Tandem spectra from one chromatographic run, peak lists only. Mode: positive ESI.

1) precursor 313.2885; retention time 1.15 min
m/z & Abund \\
109.0685 & 100 \\
239.1778 & 78 \\
295.1081 & 45 \\
219.1111 & 41 \\
293.1829 & 38 \\
297.2066 & 34 \\
257.1949 & 34 \\
123.0572 & 32 \\
276.3399 & 31 \\
145.1037 & 31 \\
111.1428 & 29 \\
200.9279 & 25 \\
151.1407 & 24 \\
133.0272 & 21 \\
107.1121 & 20 \\
164.0076 & 20 \\
237.1705 & 20 \\
148.1154 & 19 \\
143.1469 & 18 \\
282.1788 & 17 \\
139.0625 & 16 \\
290.9354 & 16 \\

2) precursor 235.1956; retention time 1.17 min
m/z & Abund \\
189.1347 & 100 \\
159.1326 & 88 \\
191.0718 & 71 \\
175.0408 & 52 \\
185.0548 & 48 \\
203.0161 & 42 \\
147.0533 & 41 \\
157.1051 & 40 \\
193.0508 & 37 \\
207.0070 & 33 \\
131.1418 & 32 \\
217.1244 & 19 \\
138.9540 & 19 \\
175.9863 & 18 \\
119.0712 & 17 \\
151.0669 & 15 \\
142.0257 & 14 \\
174.0965 & 12 \\
105.1402 & 12 \\
203.1799 & 12 \\
179.0175 & 11 \\
181.9594 & 11 \\

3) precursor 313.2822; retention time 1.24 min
m/z & Abund \\
257.1917 & 100 \\
285.0328 & 74 \\
133.0320 & 60 \\
109.0927 & 54 \\
295.0545 & 47 \\
123.0462 & 36 \\
137.1033 & 36 \\
239.1613 & 29 \\
311.6703 & 27 \\
271.2638 & 23 \\
220.2404 & 21 \\
117.1016 & 21 \\
269.1481 & 19 \\
135.1237 & 18 \\
272.1317 & 18 \\
237.2261 & 17 \\
207.0415 & 16 \\
172.2044 & 15 \\
296.1748 & 15 \\
295.7747 & 15 \\
294.0352 & 15 \\
279.9323 & 15 \\

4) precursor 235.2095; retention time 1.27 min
m/z & Abund \\
189.0948 & 100 \\
159.0756 & 98 \\
191.1241 & 85 \\
175.0940 & 71 \\
203.0268 & 70 \\
157.0604 & 53 \\
185.0896 & 40 \\
193.0697 & 37 \\
207.0590 & 35 \\
217.0302 & 27 \\
131.0191 & 26 \\
127.0517 & 25 \\
176.0816 & 22 \\
147.1665 & 21 \\
179.0521 & 19 \\
133.0133 & 17 \\
215.9388 & 16 \\
144.0366 & 16 \\
205.0481 & 16 \\
119.0436 & 15 \\
151.0631 & 13 \\
165.0512 & 13 \\

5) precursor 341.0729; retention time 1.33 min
m/z & Abund \\
265.1915 & 100 \\
280.8972 & 80 \\
324.2544 & 74 \\
247.1515 & 42 \\
109.1060 & 38 \\
141.0854 & 36 \\
234.8345 & 35 \\
212.9926 & 35 \\
286.3493 & 35 \\
105.0805 & 30 \\
111.0839 & 29 \\
266.2532 & 29 \\
135.0932 & 27 \\
180.9593 & 27 \\
321.0770 & 26 \\
338.8114 & 26 \\
269.2070 & 25 \\
296.2406 & 24 \\
223.1155 & 23 \\
149.1325 & 21 \\
337.6643 & 21 \\
322.2224 & 20 \\

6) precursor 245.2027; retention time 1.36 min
m/z & Abund \\
217.0748 & 100 \\
120.1108 & 88 \\
186.1497 & 30 \\
214.8661 & 17 \\
149.1155 & 12 \\
187.0699 & 11 \\
227.0781 & 11 \\
225.8818 & 9 \\
215.1739 & 8 \\
173.8654 & 8 \\
168.9920 & 7 \\
212.0844 & 7 \\
226.8377 & 7 \\
202.9318 & 7 \\
241.8660 & 7 \\
199.9273 & 7 \\
171.0526 & 6 \\
143.9896 & 5 \\
147.1161 & 5 \\
188.2329 & 4 \\
228.0108 & 4 \\
184.8841 & 4 \\

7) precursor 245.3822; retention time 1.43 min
m/z & Abund \\
120.0405 & 100 \\
217.0946 & 80 \\
186.2200 & 15 \\
155.1468 & 14 \\
228.0219 & 12 \\
216.0395 & 12 \\
169.0842 & 11 \\
227.0699 & 10 \\
197.9594 & 9 \\
243.7260 & 7 \\
200.1308 & 7 \\
215.0213 & 6 \\
180.0533 & 5 \\
197.1069 & 5 \\
225.9594 & 5 \\
187.9277 & 5 \\
121.0863 & 5 \\
131.0495 & 5 \\
233.1204 & 4 \\
175.2069 & 4 \\
172.9590 & 4 \\
151.0237 & 4 \\

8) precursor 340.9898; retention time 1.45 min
m/z & Abund \\
285.3546 & 100 \\
280.9810 & 80 \\
227.0984 & 76 \\
265.2726 & 70 \\
151.0340 & 59 \\
324.0913 & 59 \\
297.1780 & 55 \\
247.1671 & 52 \\
270.0843 & 51 \\
109.1290 & 45 \\
119.1156 & 43 \\
321.0874 & 41 \\
123.1012 & 40 \\
284.9987 & 40 \\
323.2648 & 39 \\
268.8967 & 38 \\
239.9934 & 38 \\
285.7752 & 37 \\
106.9301 & 37 \\
327.7549 & 36 \\
229.1795 & 36 \\
322.2767 & 35 \\

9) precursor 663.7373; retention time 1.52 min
m/z & Abund \\
607.3176 & 100 \\
551.2941 & 64 \\
552.2842 & 37 \\
495.1972 & 27 \\
608.3075 & 24 \\
496.2874 & 19 \\
497.2750 & 5 \\
608.0297 & 5 \\
553.3049 & 5 \\
636.5233 & 5 \\
604.0233 & 4 \\
551.8076 & 4 \\
609.1677 & 3 \\
645.0148 & 3 \\
336.0578 & 3 \\
555.8086 & 2 \\
562.8088 & 2 \\
381.0531 & 2 \\
610.8480 & 2 \\
625.8998 & 2 \\
637.9719 & 2 \\
417.8655 & 2 \\

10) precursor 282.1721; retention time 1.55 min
m/z & Abund \\
247.1949 & 100 \\
265.2010 & 76 \\
263.1315 & 72 \\
135.0971 & 25 \\
245.1151 & 23 \\
198.0912 & 14 \\
205.1110 & 14 \\
149.1111 & 13 \\
139.0016 & 12 \\
261.9916 & 12 \\
191.0434 & 12 \\
264.9297 & 11 \\
221.0891 & 11 \\
109.0505 & 10 \\
264.0339 & 10 \\
249.0748 & 10 \\
222.0308 & 10 \\
127.9657 & 9 \\
163.1733 & 9 \\
176.9879 & 9 \\
169.8966 & 8 \\
250.8654 & 8 \\

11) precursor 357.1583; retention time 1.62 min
m/z & Abund \\
339.2136 & 100 \\
145.0015 & 56 \\
337.1637 & 52 \\
133.0298 & 44 \\
343.0393 & 32 \\
163.0102 & 32 \\
338.2203 & 26 \\
340.3493 & 24 \\
340.7149 & 18 \\
291.0532 & 17 \\
125.1467 & 16 \\
311.0257 & 15 \\
265.1272 & 14 \\
245.2274 & 13 \\
190.0219 & 13 \\
269.8552 & 12 \\
310.0007 & 12 \\
269.0610 & 12 \\
328.1329 & 12 \\
341.2723 & 11 \\
313.1347 & 11 \\
283.2583 & 11 \\

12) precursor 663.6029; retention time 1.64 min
m/z & Abund \\
551.2713 & 100 \\
607.2936 & 96 \\
552.3373 & 32 \\
608.2994 & 31 \\
495.2117 & 24 \\
496.2549 & 16 \\
607.5165 & 13 \\
497.2970 & 5 \\
626.7844 & 4 \\
649.6792 & 4 \\
608.7350 & 4 \\
497.6839 & 4 \\
628.0178 & 4 \\
569.8810 & 4 \\
645.2905 & 4 \\
599.8989 & 4 \\
618.9290 & 4 \\
606.0219 & 3 \\
647.3376 & 3 \\
646.2449 & 3 \\
456.0219 & 3 \\
553.2402 & 3 \\

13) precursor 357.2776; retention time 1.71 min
m/z & Abund \\
133.0310 & 100 \\
313.1342 & 54 \\
265.1493 & 44 \\
339.2166 & 43 \\
251.0862 & 41 \\
240.1792 & 39 \\
275.0234 & 35 \\
206.9984 & 34 \\
295.0138 & 32 \\
311.2951 & 32 \\
257.0135 & 30 \\
102.0086 & 27 \\
340.1057 & 26 \\
296.9330 & 26 \\
163.0734 & 24 \\
280.8352 & 23 \\
185.0778 & 22 \\
317.7724 & 22 \\
195.1543 & 21 \\
196.0304 & 21 \\
243.0858 & 21 \\
330.0218 & 20 \\

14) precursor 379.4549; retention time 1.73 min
m/z & Abund \\
334.0000 & 100 \\
334.1588 & 80 \\
309.1835 & 71 \\
331.9174 & 55 \\
358.7721 & 48 \\
295.1823 & 45 \\
337.0441 & 44 \\
357.4402 & 43 \\
362.0157 & 40 \\
281.0845 & 33 \\
369.0494 & 32 \\
300.0844 & 30 \\
296.1044 & 29 \\
226.0218 & 28 \\
339.0598 & 28 \\
283.3513 & 27 \\
331.1674 & 27 \\
352.9100 & 25 \\
367.2665 & 24 \\
252.0774 & 24 \\
254.0585 & 23 \\
360.9691 & 22 \\

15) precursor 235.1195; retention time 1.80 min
m/z & Abund \\
189.0784 & 100 \\
159.1028 & 88 \\
191.1078 & 86 \\
175.0880 & 72 \\
176.0905 & 67 \\
203.0290 & 64 \\
193.0409 & 51 \\
185.0615 & 42 \\
151.0997 & 30 \\
138.9574 & 27 \\
207.0123 & 26 \\
157.0302 & 26 \\
147.0410 & 20 \\
217.1246 & 20 \\
135.0952 & 18 \\
161.1409 & 18 \\
119.0218 & 14 \\
179.0734 & 13 \\
144.1829 & 13 \\
131.0215 & 11 \\
117.1319 & 10 \\
177.0212 & 9 \\

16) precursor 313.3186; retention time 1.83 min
m/z & Abund \\
109.1464 & 100 \\
111.0429 & 72 \\
293.2183 & 48 \\
123.0379 & 46 \\
144.9566 & 46 \\
137.0629 & 44 \\
286.1155 & 43 \\
251.9923 & 37 \\
256.0308 & 36 \\
257.2051 & 35 \\
215.1351 & 31 \\
296.0852 & 30 \\
295.1895 & 30 \\
145.1487 & 29 \\
266.9272 & 29 \\
150.9257 & 29 \\
121.0530 & 29 \\
213.2053 & 28 \\
184.7867 & 25 \\
280.9230 & 25 \\
190.0843 & 24 \\
264.0845 & 23 \\

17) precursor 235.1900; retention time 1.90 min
m/z & Abund \\
159.0728 & 100 \\
189.0904 & 75 \\
203.0624 & 58 \\
185.0219 & 49 \\
175.0277 & 42 \\
207.0692 & 36 \\
191.0558 & 35 \\
147.0658 & 29 \\
157.0752 & 25 \\
176.1421 & 17 \\
131.0549 & 16 \\
139.0551 & 12 \\
193.1654 & 10 \\
161.1895 & 9 \\
151.0551 & 8 \\
119.0845 & 7 \\
179.0190 & 7 \\
135.1389 & 7 \\
202.0049 & 7 \\
217.0267 & 6 \\
144.1014 & 6 \\
185.1564 & 6 \\

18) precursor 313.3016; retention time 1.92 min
m/z & Abund \\
133.0277 & 100 \\
123.0802 & 79 \\
296.2320 & 72 \\
257.2401 & 72 \\
258.1308 & 55 \\
109.0542 & 49 \\
253.9995 & 49 \\
295.0834 & 44 \\
172.2000 & 43 \\
145.0843 & 40 \\
291.2832 & 38 \\
294.1563 & 38 \\
239.2934 & 37 \\
282.1155 & 35 \\
248.8675 & 35 \\
137.0814 & 34 \\
135.1713 & 31 \\
266.9155 & 30 \\
165.0276 & 27 \\
151.0588 & 26 \\
219.1784 & 26 \\
293.9260 & 25 \\

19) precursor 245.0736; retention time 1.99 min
m/z & Abund \\
120.0517 & 100 \\
217.1142 & 79 \\
186.2012 & 32 \\
131.0189 & 19 \\
225.9282 & 19 \\
226.1583 & 16 \\
187.2343 & 15 \\
223.9661 & 13 \\
226.9379 & 12 \\
197.0404 & 12 \\
200.0499 & 12 \\
166.0220 & 11 \\
169.0219 & 10 \\
209.0657 & 9 \\
165.0695 & 8 \\
215.0695 & 8 \\
155.0219 & 6 \\
229.9959 & 6 \\
211.9342 & 6 \\
181.0530 & 5 \\
198.1349 & 5 \\
215.8615 & 5 \\

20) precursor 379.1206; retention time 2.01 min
m/z & Abund \\
251.1380 & 100 \\
253.1277 & 93 \\
317.7791 & 89 \\
361.1099 & 73 \\
309.2000 & 64 \\
240.1114 & 57 \\
364.8672 & 55 \\
344.1691 & 52 \\
241.9602 & 50 \\
327.0552 & 45 \\
171.0457 & 42 \\
267.0119 & 42 \\
340.9993 & 41 \\
366.9906 & 40 \\
133.0529 & 40 \\
158.9913 & 40 \\
108.9285 & 39 \\
297.1753 & 39 \\
280.1254 & 38 \\
252.1643 & 38 \\
338.7142 & 37 \\
358.2566 & 37 \\

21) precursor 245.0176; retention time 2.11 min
m/z & Abund \\
120.0439 & 100 \\
217.0739 & 49 \\
199.9906 & 20 \\
199.1015 & 20 \\
186.1073 & 16 \\
227.0702 & 13 \\
150.9907 & 12 \\
165.1830 & 11 \\
228.1153 & 11 \\
225.9685 & 10 \\
130.9905 & 10 \\
164.9917 & 9 \\
212.0051 & 9 \\
242.7409 & 8 \\
174.0217 & 7 \\
197.0827 & 6 \\
225.0531 & 6 \\
209.0217 & 6 \\
175.2085 & 6 \\
215.0568 & 5 \\
108.9194 & 5 \\
226.1517 & 5 \\

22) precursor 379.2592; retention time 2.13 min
m/z & Abund \\
366.8958 & 100 \\
253.0494 & 87 \\
334.1170 & 76 \\
319.0284 & 52 \\
203.9359 & 50 \\
252.1198 & 47 \\
335.2336 & 45 \\
299.9738 & 45 \\
361.9056 & 45 \\
333.0809 & 43 \\
283.9281 & 42 \\
195.0925 & 42 \\
309.0715 & 41 \\
336.0530 & 39 \\
295.9904 & 36 \\
194.8943 & 35 \\
264.8657 & 34 \\
135.8654 & 34 \\
315.0117 & 33 \\
354.7722 & 32 \\
337.9041 & 32 \\
271.2407 & 31 \\

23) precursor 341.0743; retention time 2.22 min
m/z & Abund \\
322.2939 & 100 \\
322.9219 & 96 \\
135.0653 & 79 \\
321.0839 & 67 \\
109.0502 & 63 \\
327.1272 & 60 \\
295.1039 & 59 \\
304.2026 & 57 \\
324.0042 & 50 \\
280.9836 & 45 \\
286.2407 & 44 \\
246.1781 & 44 \\
312.1370 & 42 \\
280.1693 & 40 \\
295.9596 & 39 \\
309.7811 & 39 \\
129.0782 & 37 \\
315.3672 & 37 \\
227.0529 & 36 \\
257.0599 & 36 \\
327.9314 & 33 \\
286.8668 & 32 \\

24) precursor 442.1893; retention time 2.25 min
m/z & Abund \\
405.9796 & 100 \\
423.9704 & 91 \\
406.9633 & 27 \\
424.9938 & 22 \\
247.9095 & 6 \\
418.7381 & 4 \\
396.8934 & 4 \\
381.9138 & 3 \\
425.9229 & 3 \\
407.9429 & 3 \\
404.9855 & 3 \\
395.0858 & 3 \\
378.7697 & 3 \\
341.8968 & 3 \\
412.8672 & 2 \\
414.0710 & 2 \\
399.1087 & 2 \\
353.8034 & 2 \\
353.2318 & 2 \\
383.0741 & 2 \\

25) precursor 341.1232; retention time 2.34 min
m/z & Abund \\
265.1848 & 100 \\
135.0899 & 64 \\
322.0049 & 63 \\
109.1056 & 62 \\
137.1316 & 57 \\
125.0527 & 52 \\
322.2718 & 49 \\
123.1495 & 47 \\
321.2064 & 40 \\
285.1781 & 40 \\
297.3032 & 38 \\
244.8967 & 37 \\
201.0632 & 35 \\
126.9286 & 33 \\
293.9044 & 33 \\
279.7643 & 33 \\
321.3665 & 33 \\
324.1778 & 32 \\
323.0159 & 31 \\
320.7452 & 30 \\
107.0188 & 29 \\
323.2420 & 29 \\

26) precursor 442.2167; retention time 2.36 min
m/z & Abund \\
423.9347 & 100 \\
405.9572 & 79 \\
381.0720 & 32 \\
381.7406 & 24 \\
406.9278 & 23 \\
424.9932 & 23 \\
398.0264 & 22 \\
424.0647 & 20 \\
422.9285 & 18 \\
395.1873 & 16 \\
254.0727 & 14 \\
315.1252 & 14 \\
350.8938 & 13 \\
416.8046 & 12 \\
306.9034 & 12 \\
277.9592 & 12 \\
349.8656 & 12 \\
439.7092 & 12 \\
408.1654 & 12 \\
369.7093 & 11 \\
260.8801 & 11 \\
412.8345 & 10 \\

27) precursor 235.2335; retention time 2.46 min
m/z & Abund \\
159.0552 & 100 \\
203.0882 & 54 \\
191.0940 & 43 \\
189.1121 & 40 \\
207.0415 & 39 \\
175.0955 & 39 \\
176.0617 & 33 \\
217.1044 & 24 \\
147.1542 & 18 \\
131.0826 & 17 \\
161.0337 & 17 \\
157.0111 & 14 \\
185.0350 & 14 \\
139.0643 & 13 \\
179.1161 & 13 \\
164.9677 & 10 \\
119.0945 & 9 \\
193.0479 & 8 \\
205.8911 & 8 \\
141.9847 & 8 \\
218.8970 & 7 \\
177.0758 & 7 \\

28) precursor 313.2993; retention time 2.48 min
m/z & Abund \\
280.9503 & 100 \\
239.0911 & 86 \\
145.0863 & 85 \\
195.1548 & 81 \\
237.1042 & 59 \\
255.0860 & 59 \\
207.0070 & 58 \\
295.8934 & 55 \\
172.1397 & 55 \\
257.1372 & 54 \\
284.1156 & 54 \\
133.0916 & 50 \\
129.0843 & 45 \\
278.1477 & 42 \\
176.8657 & 40 \\
267.9070 & 39 \\
293.9594 & 39 \\
293.1132 & 37 \\
251.9278 & 35 \\
233.9393 & 35 \\
277.8792 & 34 \\
273.8968 & 34 \\

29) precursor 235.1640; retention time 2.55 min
m/z & Abund \\
159.1217 & 100 \\
191.0981 & 76 \\
189.0575 & 74 \\
175.0930 & 63 \\
217.0601 & 55 \\
147.0847 & 45 \\
193.1147 & 44 \\
185.0958 & 41 \\
203.1185 & 36 \\
157.0815 & 28 \\
131.0647 & 28 \\
207.0981 & 23 \\
176.0763 & 20 \\
119.0529 & 19 \\
160.9963 & 16 \\
151.0525 & 15 \\
139.1203 & 14 \\
134.9997 & 14 \\
149.0675 & 14 \\
179.1227 & 11 \\
142.0928 & 10 \\
205.0217 & 9 \\

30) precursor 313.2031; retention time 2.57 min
m/z & Abund \\
133.0558 & 100 \\
123.0727 & 85 \\
137.1613 & 85 \\
109.0182 & 82 \\
294.0452 & 77 \\
177.1939 & 60 \\
144.9784 & 59 \\
103.0297 & 58 \\
290.7247 & 58 \\
294.9356 & 53 \\
163.0962 & 48 \\
219.1438 & 46 \\
251.0401 & 40 \\
295.1545 & 40 \\
265.9726 & 38 \\
151.1645 & 37 \\
213.9595 & 36 \\
213.0845 & 36 \\
111.1430 & 33 \\
116.0540 & 31 \\
224.8971 & 30 \\
254.0031 & 30 \\

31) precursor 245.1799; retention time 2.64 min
m/z & Abund \\
120.0810 & 100 \\
217.0860 & 76 \\
186.1296 & 21 \\
199.8486 & 21 \\
225.0914 & 20 \\
131.0074 & 20 \\
215.0133 & 18 \\
225.9035 & 15 \\
215.2694 & 14 \\
172.0116 & 12 \\
102.0218 & 12 \\
182.9592 & 10 \\
157.0252 & 9 \\
189.9283 & 8 \\
148.9106 & 8 \\
205.1154 & 7 \\
226.1261 & 7 \\
227.0256 & 7 \\
220.9909 & 7 \\
185.0064 & 6 \\
186.9855 & 6 \\
138.8961 & 6 \\

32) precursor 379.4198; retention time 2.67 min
m/z & Abund \\
334.1301 & 100 \\
359.6944 & 66 \\
361.9839 & 52 \\
318.7723 & 40 \\
253.1705 & 39 \\
171.1603 & 34 \\
310.7422 & 33 \\
362.3723 & 33 \\
291.9281 & 30 \\
305.9490 & 29 \\
303.0532 & 29 \\
351.7542 & 28 \\
337.0239 & 27 \\
296.0247 & 27 \\
159.0531 & 26 \\
350.9294 & 25 \\
355.9753 & 24 \\
281.9594 & 23 \\
361.1898 & 23 \\
375.7405 & 22 \\
283.1319 & 21 \\
323.1518 & 21 \\

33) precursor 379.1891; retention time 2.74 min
m/z & Abund \\
334.1042 & 100 \\
253.2079 & 88 \\
360.9744 & 86 \\
296.1456 & 67 \\
252.1680 & 52 \\
171.1205 & 44 \\
239.1825 & 41 \\
293.1806 & 36 \\
365.0532 & 34 \\
359.8466 & 33 \\
247.2409 & 28 \\
230.0303 & 28 \\
133.0483 & 26 \\
199.0408 & 26 \\
251.1104 & 25 \\
338.9592 & 23 \\
295.1342 & 23 \\
151.0531 & 23 \\
343.7405 & 22 \\
207.1467 & 22 \\
367.4284 & 21 \\
351.7422 & 21 \\

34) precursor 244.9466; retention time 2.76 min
m/z & Abund \\
217.0636 & 100 \\
120.0358 & 89 \\
227.0488 & 33 \\
215.0043 & 22 \\
229.0510 & 21 \\
202.9683 & 20 \\
225.0080 & 14 \\
186.0866 & 13 \\
170.8031 & 13 \\
183.0278 & 13 \\
199.9859 & 12 \\
204.0600 & 11 \\
226.2470 & 10 \\
187.1676 & 9 \\
109.9886 & 9 \\
243.2734 & 8 \\
225.9286 & 7 \\
172.0217 & 7 \\
173.2148 & 7 \\
178.9273 & 6 \\
172.9906 & 6 \\
209.1157 & 6 \\

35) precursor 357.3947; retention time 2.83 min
m/z & Abund \\
144.9795 & 100 \\
195.0751 & 97 \\
133.0922 & 96 \\
339.0787 & 93 \\
313.0465 & 83 \\
265.2356 & 72 \\
338.0214 & 54 \\
340.1085 & 53 \\
269.0318 & 48 \\
207.0416 & 48 \\
251.0730 & 45 \\
283.1174 & 44 \\
100.9886 & 40 \\
265.9638 & 38 \\
337.1892 & 35 \\
176.8417 & 29 \\
188.9024 & 28 \\
180.9625 & 27 \\
331.7102 & 27 \\
163.0173 & 26 \\
311.9179 & 26 \\
338.3701 & 23 \\

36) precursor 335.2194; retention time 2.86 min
m/z & Abund \\
317.1625 & 100 \\
315.1714 & 96 \\
236.0811 & 88 \\
288.8076 & 80 \\
251.9975 & 65 \\
315.9283 & 65 \\
293.7979 & 58 \\
280.0624 & 55 \\
268.0219 & 54 \\
316.0889 & 52 \\
319.1499 & 49 \\
151.0780 & 45 \\
318.0891 & 44 \\
330.0863 & 40 \\
211.9744 & 40 \\
207.9616 & 40 \\
274.7411 & 39 \\
311.0534 & 38 \\
223.9199 & 38 \\
275.9540 & 35 \\
285.1468 & 34 \\
330.7119 & 32 \\

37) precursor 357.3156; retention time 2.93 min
m/z & Abund \\
133.0504 & 100 \\
145.0358 & 63 \\
251.1075 & 52 \\
338.0433 & 49 \\
269.0676 & 46 \\
177.0329 & 40 \\
339.1979 & 31 \\
247.2401 & 24 \\
340.0077 & 24 \\
207.0145 & 23 \\
189.0019 & 22 \\
296.1158 & 18 \\
215.1226 & 17 \\
195.0999 & 17 \\
313.2594 & 16 \\
239.2093 & 15 \\
178.0172 & 14 \\
319.9575 & 14 \\
109.0451 & 14 \\
343.0422 & 13 \\
314.1724 & 13 \\
310.1594 & 13 \\

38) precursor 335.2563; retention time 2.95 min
m/z & Abund \\
316.1636 & 100 \\
316.9546 & 76 \\
207.0219 & 57 \\
315.2028 & 50 \\
274.9351 & 47 \\
316.3081 & 41 \\
200.2405 & 38 \\
247.1176 & 38 \\
159.8426 & 38 \\
268.9280 & 36 \\
291.9906 & 34 \\
142.1468 & 34 \\
197.9651 & 34 \\
150.8839 & 32 \\
211.9193 & 31 \\
323.7451 & 27 \\
287.9453 & 27 \\
169.8032 & 26 \\
272.3147 & 25 \\
201.2094 & 24 \\
288.0895 & 23 \\
331.6637 & 23 \\

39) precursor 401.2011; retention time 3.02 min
m/z & Abund \\
313.1051 & 100 \\
133.0574 & 87 \\
295.1335 & 79 \\
357.0930 & 71 \\
251.0739 & 50 \\
177.0269 & 47 \\
313.2852 & 43 \\
188.9963 & 41 \\
383.0500 & 39 \\
338.1778 & 34 \\
308.0783 & 30 \\
144.9439 & 29 \\
249.8969 & 26 \\
325.8663 & 25 \\
383.8991 & 24 \\
378.8141 & 22 \\
340.3110 & 19 \\
310.1685 & 19 \\
382.1194 & 18 \\
220.9599 & 16 \\
314.2097 & 16 \\
195.0931 & 15 \\

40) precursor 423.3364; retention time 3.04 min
m/z & Abund \\
402.0710 & 100 \\
379.1390 & 83 \\
387.0537 & 79 \\
405.1965 & 68 \\
407.4001 & 65 \\
334.9771 & 61 \\
407.0916 & 60 \\
393.8199 & 51 \\
332.1710 & 50 \\
337.0855 & 49 \\
366.8657 & 46 \\
364.0331 & 42 \\
225.0844 & 40 \\
271.1158 & 38 \\
377.0536 & 37 \\
404.9090 & 35 \\
272.9830 & 34 \\
297.2094 & 33 \\
400.9558 & 33 \\
309.9951 & 33 \\
333.9186 & 31 \\
406.0474 & 30 \\

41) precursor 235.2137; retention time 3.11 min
m/z & Abund \\
159.0923 & 100 \\
191.0911 & 85 \\
147.1447 & 64 \\
175.0597 & 60 \\
203.0913 & 57 \\
176.0329 & 51 \\
185.1072 & 48 \\
217.1066 & 45 \\
189.0468 & 43 \\
131.0983 & 31 \\
157.0593 & 28 \\
193.1060 & 25 \\
215.9603 & 23 \\
207.0391 & 23 \\
151.1380 & 22 \\
161.1179 & 18 \\
204.9847 & 14 \\
144.0336 & 14 \\
192.8848 & 14 \\
119.0919 & 12 \\
202.0649 & 11 \\
138.9183 & 10 \\

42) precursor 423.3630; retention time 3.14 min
m/z & Abund \\
404.7504 & 100 \\
407.0288 & 66 \\
404.0314 & 64 \\
380.2119 & 62 \\
278.0419 & 61 \\
421.0427 & 61 \\
309.1719 & 59 \\
405.0280 & 54 \\
399.0533 & 53 \\
335.0064 & 53 \\
291.2405 & 52 \\
394.0292 & 47 \\
194.0217 & 47 \\
379.0984 & 45 \\
412.3857 & 43 \\
197.9606 & 42 \\
399.8739 & 38 \\
285.0331 & 37 \\
399.3114 & 36 \\
273.0218 & 34 \\
377.2473 & 33 \\
387.0225 & 33 \\

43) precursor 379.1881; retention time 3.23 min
m/z & Abund \\
245.8833 & 100 \\
361.9269 & 81 \\
257.0748 & 72 \\
334.1143 & 69 \\
360.8677 & 68 \\
296.0532 & 58 \\
247.9176 & 58 \\
251.0415 & 57 \\
338.0848 & 56 \\
304.7724 & 54 \\
376.4625 & 54 \\
342.8997 & 50 \\
316.8510 & 49 \\
252.2366 & 46 \\
280.0170 & 43 \\
363.9299 & 42 \\
361.0575 & 36 \\
187.9907 & 36 \\
335.0716 & 34 \\
345.0348 & 34 \\
179.9122 & 33 \\
263.1782 & 32 \\

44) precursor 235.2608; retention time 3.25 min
m/z & Abund \\
159.1259 & 100 \\
189.0376 & 99 \\
175.0511 & 80 \\
202.9790 & 67 \\
191.1068 & 66 \\
157.0455 & 43 \\
176.0727 & 40 \\
207.0134 & 39 \\
217.0552 & 35 \\
131.0603 & 28 \\
147.0559 & 26 \\
179.1778 & 25 \\
185.0579 & 22 \\
215.9183 & 20 \\
161.0241 & 20 \\
151.1241 & 18 \\
193.1522 & 17 \\
138.9935 & 16 \\
143.9339 & 14 \\
117.0900 & 12 \\
105.0817 & 12 \\
165.0833 & 12 \\

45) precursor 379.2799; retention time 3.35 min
m/z & Abund \\
364.8636 & 100 \\
335.0827 & 75 \\
362.0273 & 71 \\
253.1775 & 65 \\
367.7747 & 65 \\
337.8029 & 54 \\
334.1748 & 50 \\
360.9614 & 47 \\
295.1434 & 46 \\
359.1191 & 43 \\
332.1076 & 42 \\
337.1022 & 36 \\
241.0852 & 34 \\
251.1317 & 33 \\
363.2405 & 31 \\
250.0531 & 29 \\
361.1748 & 29 \\
341.1721 & 28 \\
150.9591 & 26 \\
248.0773 & 26 \\
340.7186 & 25 \\
374.8050 & 25 \\

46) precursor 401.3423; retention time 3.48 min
m/z & Abund \\
133.0540 & 100 \\
357.1545 & 65 \\
313.1119 & 63 \\
145.0505 & 62 \\
195.0894 & 58 \\
251.0634 & 54 \\
177.0548 & 44 \\
295.1287 & 40 \\
207.0536 & 38 \\
189.0547 & 37 \\
215.0576 & 27 \\
239.0535 & 20 \\
383.1588 & 17 \\
163.0618 & 15 \\
382.8995 & 12 \\
314.1393 & 11 \\
221.0995 & 11 \\
171.0856 & 9 \\
339.1228 & 9 \\
358.1692 & 7 \\
382.0396 & 6 \\
190.0975 & 5 \\

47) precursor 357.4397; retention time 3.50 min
m/z & Abund \\
133.0653 & 100 \\
145.0766 & 64 \\
269.0930 & 38 \\
251.0692 & 36 \\
207.0686 & 34 \\
189.0071 & 33 \\
313.1091 & 32 \\
177.0464 & 31 \\
163.0634 & 21 \\
195.0830 & 21 \\
339.0162 & 16 \\
295.1492 & 16 \\
151.1035 & 11 \\
215.0461 & 11 \\
239.0847 & 10 \\
314.0279 & 7 \\
340.0261 & 6 \\
337.1905 & 5 \\
119.0468 & 4 \\
338.1000 & 4 \\
171.0858 & 4 \\
335.0543 & 4 \\

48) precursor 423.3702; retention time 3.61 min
m/z & Abund \\
379.1559 & 100 \\
361.0958 & 22 \\
404.1581 & 21 \\
349.8032 & 18 \\
291.1470 & 17 \\
406.1431 & 16 \\
386.9598 & 15 \\
376.8340 & 13 \\
335.2051 & 12 \\
202.1155 & 11 \\
393.2086 & 10 \\
229.9279 & 10 \\
162.0533 & 10 \\
370.1153 & 9 \\
273.0533 & 8 \\
257.1465 & 7 \\
198.9909 & 6 \\
389.0224 & 6 \\
336.0212 & 6 \\
383.0221 & 6 \\
388.1158 & 5 \\
403.1043 & 5 \\

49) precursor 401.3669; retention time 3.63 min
m/z & Abund \\
133.0849 & 100 \\
313.1254 & 59 \\
145.0747 & 48 \\
177.0711 & 43 \\
357.1605 & 39 \\
251.1085 & 37 \\
295.0973 & 35 \\
207.0629 & 32 \\
195.0539 & 29 \\
189.0789 & 29 \\
215.0966 & 21 \\
339.1622 & 15 \\
239.0970 & 15 \\
314.1183 & 13 \\
163.0208 & 12 \\
233.0789 & 11 \\
383.1547 & 9 \\
171.0327 & 8 \\
269.0437 & 8 \\
358.1496 & 7 \\
127.0823 & 7 \\
134.0739 & 6 \\

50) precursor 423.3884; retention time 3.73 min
m/z & Abund \\
379.1609 & 100 \\
404.1983 & 41 \\
361.1878 & 26 \\
405.9794 & 24 \\
380.1286 & 21 \\
298.1781 & 21 \\
407.1447 & 17 \\
292.0843 & 17 \\
402.9593 & 15 \\
216.8891 & 15 \\
274.2093 & 14 \\
273.0982 & 14 \\
334.0531 & 13 \\
140.9282 & 13 \\
386.0415 & 11 \\
404.8361 & 11 \\
308.1468 & 10 \\
362.1726 & 10 \\
277.9594 & 10 \\
201.1157 & 8 \\
173.8657 & 8 \\
249.9908 & 8 \\

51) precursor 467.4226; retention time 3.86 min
m/z & Abund \\
423.1788 & 100 \\
449.1682 & 44 \\
448.1744 & 40 \\
401.8116 & 37 \\
361.0147 & 30 \\
405.1472 & 28 \\
379.3154 & 28 \\
447.4905 & 20 \\
312.9964 & 19 \\
440.4288 & 15 \\
261.1783 & 14 \\
334.9626 & 14 \\
409.2092 & 14 \\
414.9592 & 13 \\
402.2436 & 12 \\
406.9609 & 11 \\
387.0534 & 10 \\
461.7091 & 10 \\
332.0844 & 10 \\
424.0482 & 9 \\
317.2093 & 9 \\
333.1161 & 9 \\

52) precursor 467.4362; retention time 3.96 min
m/z & Abund \\
423.0795 & 100 \\
448.2332 & 47 \\
361.1345 & 41 \\
405.0951 & 30 \\
424.1141 & 27 \\
431.8498 & 26 \\
261.9601 & 22 \\
379.1757 & 14 \\
318.2404 & 13 \\
380.0362 & 13 \\
440.9597 & 12 \\
423.3443 & 12 \\
261.0145 & 12 \\
449.0891 & 12 \\
335.0208 & 11 \\
377.0531 & 10 \\
426.1156 & 10 \\
291.1156 & 9 \\
259.1467 & 8 \\
317.0795 & 6 \\
256.9908 & 6 \\
452.9678 & 6 \\

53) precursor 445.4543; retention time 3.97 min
m/z & Abund \\
133.0844 & 100 \\
357.1653 & 94 \\
401.2232 & 75 \\
177.0647 & 66 \\
251.0768 & 63 \\
189.0627 & 53 \\
295.0753 & 52 \\
145.0438 & 52 \\
215.0680 & 52 \\
239.0896 & 43 \\
207.0589 & 37 \\
339.1344 & 34 \\
195.0812 & 34 \\
427.1769 & 24 \\
383.1226 & 19 \\
171.0603 & 18 \\
358.1345 & 18 \\
163.0131 & 17 \\
402.1809 & 16 \\
313.2429 & 14 \\
221.0720 & 14 \\
134.0422 & 11 \\

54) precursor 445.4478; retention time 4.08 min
m/z & Abund \\
401.2001 & 100 \\
133.0587 & 77 \\
215.0984 & 72 \\
177.0801 & 70 \\
357.1530 & 63 \\
295.1094 & 60 \\
145.0520 & 60 \\
239.1078 & 52 \\
339.1591 & 46 \\
251.0899 & 39 \\
188.9943 & 38 \\
427.2383 & 35 \\
195.0968 & 35 \\
221.0518 & 28 \\
189.1679 & 14 \\
383.1734 & 14 \\
207.0744 & 14 \\
283.0664 & 13 \\
134.0176 & 12 \\
269.0685 & 12 \\
216.1618 & 12 \\
163.0229 & 11 \\

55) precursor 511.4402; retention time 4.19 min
m/z & Abund \\
467.2128 & 100 \\
468.2723 & 57 \\
361.1104 & 52 \\
303.1351 & 36 \\
449.1529 & 36 \\
389.7721 & 30 \\
335.1794 & 24 \\
318.1471 & 19 \\
466.9343 & 19 \\
378.9912 & 15 \\
262.8972 & 15 \\
423.2042 & 15 \\
493.2337 & 13 \\
349.0532 & 12 \\
243.9908 & 8 \\
469.1467 & 8 \\
424.0827 & 6 \\
466.6548 & 5 \\
243.0207 & 5 \\
381.0839 & 5 \\
379.3152 & 5 \\
257.3021 & 4 \\

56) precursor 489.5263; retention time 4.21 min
m/z & Abund \\
445.1727 & 100 \\
401.1818 & 97 \\
177.0592 & 72 \\
295.0835 & 63 \\
239.1171 & 59 \\
145.0527 & 44 \\
251.0863 & 44 \\
189.0641 & 43 \\
215.0840 & 43 \\
383.1995 & 40 \\
339.1457 & 35 \\
195.0396 & 34 \\
283.1497 & 34 \\
313.0796 & 33 \\
221.0672 & 32 \\
357.1313 & 30 \\
207.0934 & 26 \\
259.0790 & 23 \\
233.2318 & 21 \\
402.1339 & 21 \\
446.1723 & 17 \\
427.1600 & 15 \\

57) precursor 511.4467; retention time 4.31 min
m/z & Abund \\
467.2339 & 100 \\
468.2379 & 55 \\
423.1172 & 42 \\
381.0844 & 38 \\
467.5043 & 36 \\
406.0853 & 30 \\
326.8969 & 22 \\
331.1467 & 22 \\
377.1780 & 21 \\
449.2123 & 19 \\
345.0530 & 18 \\
424.1321 & 18 \\
316.9911 & 16 \\
493.9593 & 14 \\
426.2719 & 13 \\
305.0848 & 11 \\
470.5270 & 11 \\
379.0843 & 11 \\
261.0842 & 9 \\
469.2093 & 9 \\
392.9594 & 8 \\
257.0533 & 7 \\

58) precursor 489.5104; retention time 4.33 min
m/z & Abund \\
445.1739 & 100 \\
239.0576 & 96 \\
177.0923 & 93 \\
339.1742 & 77 \\
401.2298 & 69 \\
189.0496 & 61 \\
215.0809 & 56 \\
295.1019 & 50 \\
145.0165 & 50 \\
207.1171 & 42 \\
471.1882 & 39 \\
401.0155 & 39 \\
251.0461 & 36 \\
195.0968 & 35 \\
383.1445 & 31 \\
171.0481 & 30 \\
357.1030 & 27 \\
221.1582 & 21 \\
220.8355 & 20 \\
283.0643 & 20 \\
284.1819 & 18 \\
327.2455 & 14 \\

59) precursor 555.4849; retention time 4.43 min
m/z & Abund \\
511.2283 & 100 \\
449.2408 & 40 \\
305.1403 & 35 \\
423.1396 & 28 \\
493.1468 & 25 \\
467.3044 & 19 \\
495.3032 & 19 \\
258.9376 & 18 \\
377.0374 & 17 \\
362.2406 & 17 \\
317.1443 & 17 \\
389.2406 & 16 \\
261.1001 & 13 \\
513.2720 & 13 \\
537.2512 & 12 \\
404.9683 & 11 \\
537.0236 & 10 \\
199.9913 & 9 \\
406.0839 & 7 \\
491.4019 & 7 \\
405.2396 & 7 \\
429.0222 & 7 \\

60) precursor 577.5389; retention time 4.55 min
m/z & Abund \\
489.2295 & 100 \\
533.2284 & 74 \\
176.9162 & 40 \\
171.1368 & 37 \\
214.9810 & 34 \\
239.0823 & 34 \\
283.2884 & 28 \\
490.2307 & 28 \\
533.4469 & 28 \\
221.0536 & 26 \\
445.2834 & 26 \\
471.1354 & 25 \\
327.1671 & 23 \\
426.9744 & 23 \\
383.1279 & 19 \\
295.0952 & 18 \\
559.1943 & 18 \\
177.0454 & 15 \\
327.9591 & 15 \\
427.1844 & 15 \\
371.1001 & 15 \\
264.9911 & 15 \\

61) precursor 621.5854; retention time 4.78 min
m/z & Abund \\
533.2029 & 100 \\
471.1990 & 69 \\
283.0705 & 50 \\
489.1269 & 42 \\
577.3436 & 39 \\
445.1916 & 37 \\
251.0511 & 37 \\
327.0540 & 35 \\
295.0139 & 33 \\
309.0201 & 33 \\
515.1438 & 33 \\
215.0923 & 30 \\
239.0540 & 29 \\
577.1497 & 27 \\
578.1870 & 27 \\
503.4912 & 27 \\
383.1464 & 26 \\
188.9786 & 23 \\
259.0755 & 19 \\
327.2269 & 18 \\
339.1207 & 18 \\
583.8889 & 17 \\

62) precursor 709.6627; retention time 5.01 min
m/z & Abund \\
665.3250 & 100 \\
283.1075 & 83 \\
327.0713 & 66 \\
621.1625 & 61 \\
690.9551 & 56 \\
671.9315 & 52 \\
533.2559 & 51 \\
603.2729 & 44 \\
251.1251 & 43 \\
259.0426 & 43 \\
339.1982 & 42 \\
426.8913 & 36 \\
693.1982 & 36 \\
603.0653 & 34 \\
383.1076 & 33 \\
699.6494 & 31 \\
691.8847 & 30 \\
516.2388 & 29 \\
445.3541 & 28 \\
515.1420 & 28 \\
656.0853 & 28 \\
214.9941 & 28 \\

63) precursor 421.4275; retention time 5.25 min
m/z & Abund \\
327.2095 & 100 \\
214.0870 & 93 \\
411.6765 & 68 \\
377.1853 & 66 \\
283.0829 & 54 \\
239.1923 & 51 \\
236.0868 & 47 \\
399.2215 & 45 \\
371.1975 & 42 \\
258.0587 & 41 \\
377.6709 & 40 \\
403.2616 & 40 \\
302.0641 & 35 \\
383.2305 & 33 \\
133.0535 & 33 \\
177.0804 & 31 \\
403.0236 & 31 \\
404.2310 & 24 \\
221.0928 & 24 \\
235.8501 & 24 \\
189.0848 & 24 \\
339.0219 & 23 \\

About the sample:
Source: Fungi
Instrument: amaZon X
Preparation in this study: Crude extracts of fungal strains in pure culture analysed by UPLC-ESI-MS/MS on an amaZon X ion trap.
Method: UPLC-ESI-MS/MS, amaZon X
Setting: root endosphere isolate
Material: crude extract of pure fungal culture
Dataset: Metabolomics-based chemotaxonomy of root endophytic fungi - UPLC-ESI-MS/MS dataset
